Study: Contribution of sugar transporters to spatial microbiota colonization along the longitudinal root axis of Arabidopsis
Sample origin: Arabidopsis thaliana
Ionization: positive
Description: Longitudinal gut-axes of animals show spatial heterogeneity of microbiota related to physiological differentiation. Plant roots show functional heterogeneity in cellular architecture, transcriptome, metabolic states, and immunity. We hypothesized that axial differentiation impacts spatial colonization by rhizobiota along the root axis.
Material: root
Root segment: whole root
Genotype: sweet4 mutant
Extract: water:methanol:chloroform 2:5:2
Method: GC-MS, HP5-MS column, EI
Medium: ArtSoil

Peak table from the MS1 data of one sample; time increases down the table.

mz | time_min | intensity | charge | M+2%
203.1 | 17.05 | 5.9e3 | - | -
157.0 | 17.05 | 5.8e3 | - | -
311.2 | 17.05 | 5.5e3 | - | -
101.0 | 17.05 | 5.4e3 | - | -
123.1 | 17.05 | 4.9e3 | - | -
355.3 | 17.05 | 4.5e3 | - | -
283.1 | 17.05 | 4.5e3 | 1 | -
269.1 | 17.05 | 4.3e3 | - | -
113.0 | 17.05 | 3.7e3 | - | -
339.2 | 17.05 | 3.5e3 | - | -
110.0 | 17.05 | 3.4e3 | - | -
139.1 | 17.05 | 3.2e3 | - | -
168.1 | 17.05 | 3.2e3 | - | -
137.0 | 17.05 | 2.1e3 | - | -
175.0 | 17.05 | 1.8e3 | - | -
224.1 | 17.05 | 1.6e3 | - | -
124.1 | 17.05 | 1.5e3 | - | -
122.0 | 17.05 | 1.5e3 | - | -
196.0 | 17.05 | 1.4e3 | - | -
153.1 | 17.06 | 2.9e3 | - | -
237.1 | 17.06 | 2.0e3 | - | -
136.0 | 17.06 | 1.6e3 | - | -
291.1 | 17.08 | 3.8e3 | - | -
292.1 | 17.08 | 1.7e3 | - | -
332.1 | 17.08 | 1.9e3 | - | -
245.1 | 17.09 | 3.5e3 | - | -
469.1 | 17.09 | 1.5e3 | - | -
268.0 | 17.09 | 1.3e3 | - | -
255.1 | 17.09 | 1.0e4 | 1 | -
369.1 | 17.09 | 8.2e3 | - | -
204.1 | 17.09 | 7.9e3 | - | -
345.1 | 17.09 | 5.9e3 | - | -
181.0 | 17.09 | 4.5e3 | - | -
370.1 | 17.09 | 4.2e3 | - | -
308.0 | 17.09 | 3.2e3 | - | -
205.0 | 17.09 | 2.8e3 | - | -
306.1 | 17.09 | 2.6e3 | - | -
190.0 | 17.09 | 2.1e3 | - | -
333.1 | 17.09 | 1.7e3 | - | -
360.1 | 17.09 | 1.3e3 | - | -
422.1 | 17.09 | 1.1e4 | 1 | 19
217.1 | 17.09 | 1.0e4 | - | -
398.1 | 17.09 | 8.9e3 | 1 | 18
344.2 | 17.09 | 8.3e3 | - | -
587.3 | 17.09 | 8.1e3 | 1 | 27
318.1 | 17.09 | 7.7e3 | 1 | 13
270.1 | 17.09 | 7.5e3 | - | -
230.1 | 17.09 | 6.8e3 | - | -
239.0 | 17.09 | 6.7e3 | 1 | -
305.1 | 17.09 | 5.3e3 | - | -
225.0 | 17.09 | 5.0e3 | - | -
407.1 | 17.09 | 4.2e3 | 1 | 28
394.1 | 17.09 | 4.1e3 | 1 | 25
373.1 | 17.09 | 4.0e3 | 1 | -
387.1 | 17.09 | 3.9e3 | 1 | -
169.0 | 17.09 | 3.8e3 | - | -
497.1 | 17.09 | 3.2e3 | 1 | 28
433.2 | 17.09 | 3.1e3 | - | -
142.1 | 17.09 | 3.0e3 | - | -
432.2 | 17.09 | 2.7e3 | - | -
221.0 | 17.09 | 2.5e3 | - | -
367.1 | 17.09 | 2.3e3 | 1 | -
331.1 | 17.09 | 2.2e3 | - | -
280.0 | 17.09 | 1.9e3 | - | -
381.1 | 17.09 | 1.9e3 | 1 | -
434.2 | 17.09 | 1.7e3 | 1 | 19
254.0 | 17.09 | 1.6e3 | - | -
307.1 | 17.09 | 1.4e3 | - | -
383.1 | 17.10 | 2.5e3 | - | -
389.1 | 17.10 | 2.4e3 | 1 | -
371.1 | 17.10 | 1.9e3 | - | -
309.0 | 17.10 | 1.3e3 | - | -
375.0 | 17.10 | 1.3e3 | - | -
220.0 | 17.11 | 1.4e3 | - | -
214.0 | 17.11 | 1.5e3 | - | -
115.1 | 17.12 | 1.1e4 | - | -
244.1 | 17.12 | 8.7e3 | - | -
155.1 | 17.12 | 7.9e3 | - | -
274.1 | 17.12 | 7.0e3 | 1 | 22
184.0 | 17.12 | 6.6e3 | - | -
154.0 | 17.12 | 5.6e3 | - | -
116.0 | 17.12 | 5.0e3 | - | -
188.1 | 17.12 | 4.3e3 | - | -
139.0 | 17.12 | 4.2e3 | - | -
195.0 | 17.12 | 3.8e3 | - | -
102.0 | 17.12 | 3.7e3 | - | -
93.0 | 17.12 | 3.6e3 | - | -
182.0 | 17.12 | 3.6e3 | - | -
172.0 | 17.12 | 3.5e3 | - | -
141.0 | 17.12 | 3.5e3 | - | -
531.3 | 17.12 | 3.1e3 | 1 | 20
232.1 | 17.12 | 3.0e3 | - | -
347.2 | 17.12 | 2.9e3 | - | -
170.0 | 17.12 | 2.5e3 | - | -
174.0 | 17.12 | 2.4e3 | - | -
260.1 | 17.12 | 2.4e3 | - | -
144.0 | 17.12 | 2.3e3 | - | -
112.0 | 17.12 | 2.1e3 | - | -
231.0 | 17.12 | 2.1e3 | - | -
284.1 | 17.12 | 2.0e3 | - | -
